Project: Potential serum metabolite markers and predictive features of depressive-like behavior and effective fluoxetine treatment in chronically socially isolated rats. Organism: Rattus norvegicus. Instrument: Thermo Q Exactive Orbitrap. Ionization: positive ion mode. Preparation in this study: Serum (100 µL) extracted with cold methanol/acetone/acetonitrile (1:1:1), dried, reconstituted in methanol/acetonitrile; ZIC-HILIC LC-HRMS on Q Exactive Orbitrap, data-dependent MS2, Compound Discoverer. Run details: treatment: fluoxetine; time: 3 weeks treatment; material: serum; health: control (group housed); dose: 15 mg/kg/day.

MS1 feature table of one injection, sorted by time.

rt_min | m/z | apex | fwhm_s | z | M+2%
2.64 | 205.060 | 3.5e4 | 20 | - | -
2.64 | 215.102 | 3.5e4 | 30 | - | -
2.64 | 212.149 | 3.4e4 | 27 | - | -
2.64 | 122.060 | 3.3e4 | 30 | - | -
2.64 | 234.133 | 3.0e4 | 13 | - | -
2.64 | 304.157 | 2.9e4 | 23 | - | -
2.64 | 199.180 | 2.2e4 | 30 | - | -
2.69 | 132.047 | 4.4e5 | 13 | - | -
2.69 | 108.048 | 3.5e5 | 13 | - | -
2.69 | 90.037 | 2.9e5 | 13 | - | -
2.69 | 373.134 | 2.5e5 | 13 | - | -
2.69 | 172.040 | 2.1e5 | 13 | - | -
2.69 | 210.148 | 1.7e5 | 17 | - | -
2.69 | 244.117 | 1.5e5 | 40 | - | -
2.69 | 113.034 | 1.1e5 | 10 | - | -
2.69 | 375.130 | 9.1e4 | 13 | - | -
2.69 | 81.046 | 7.3e4 | 27 | - | -
2.69 | 278.122 | 7.3e4 | 13 | - | -
2.69 | 601.264 | 7.2e4 | 13 | - | -
2.69 | 241.081 | 4.3e4 | 27 | - | -
2.69 | 97.039 | 3.4e4 | 10 | - | -
2.69 | 209.138 | 2.0e4 | 17 | - | -
2.69 | 211.107 | 2.0e4 | 17 | - | -
2.75 | 129.066 | 8.7e5 | 13 | - | -
2.75 | 402.130 | 7.5e5 | 13 | 1 | 31
2.75 | 127.039 | 6.4e5 | 13 | - | -
2.75 | 255.133 | 6.3e5 | 10 | - | -
2.75 | 289.091 | 3.2e5 | 13 | - | -
2.75 | 598.430 | 2.8e5 | 20 | 1 | -
2.75 | 188.091 | 9.4e4 | 23 | - | -
2.75 | 405.371 | 9.0e4 | 13 | - | -
2.75 | 344.180 | 6.0e4 | 17 | - | -
2.75 | 227.102 | 4.3e4 | 23 | - | -
2.75 | 132.080 | 2.5e4 | 33 | - | -
2.81 | 163.050 | 1.5e6 | 13 | - | -
2.81 | 144.065 | 5.2e5 | 23 | - | -
2.81 | 245.095 | 3.6e5 | 10 | 1 | -
2.81 | 176.091 | 2.8e5 | 13 | - | -
2.81 | 147.055 | 2.6e5 | 13 | - | -
2.81 | 204.086 | 2.6e5 | 13 | - | -
